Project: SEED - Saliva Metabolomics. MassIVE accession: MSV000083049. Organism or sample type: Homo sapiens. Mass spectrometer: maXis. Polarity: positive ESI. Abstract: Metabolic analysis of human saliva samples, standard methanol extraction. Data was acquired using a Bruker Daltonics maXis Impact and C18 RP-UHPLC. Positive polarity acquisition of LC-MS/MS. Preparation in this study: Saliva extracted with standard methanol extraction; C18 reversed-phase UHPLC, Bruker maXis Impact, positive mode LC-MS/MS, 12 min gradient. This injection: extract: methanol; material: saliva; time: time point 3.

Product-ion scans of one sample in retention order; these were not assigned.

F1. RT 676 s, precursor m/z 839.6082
226.953 2
265.255 2
309.278 11
310.281 5
615.499 2
839.604 100

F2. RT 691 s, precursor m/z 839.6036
135.118 2
136.121 1
197.078 1
265.256 2
309.282 14
310.285 3
839.603 100

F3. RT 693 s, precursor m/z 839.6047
135.120 2
149.130 1
265.254 1
309.280 13
310.282 3
701.487 1
804.585 2
839.603 100

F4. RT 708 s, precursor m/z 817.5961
309.280 9
310.282 5
817.592 100

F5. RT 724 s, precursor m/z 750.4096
709.382 100
710.386 49
711.382 55
712.385 21
713.388 4

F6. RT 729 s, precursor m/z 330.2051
83.061 4
91.056 4
107.061 8
124.087 52
148.087 36
165.114 100
166.098 12
190.099 8
207.123 33
208.132 6
218.866 5
230.138 12
231.125 6
240.273 7
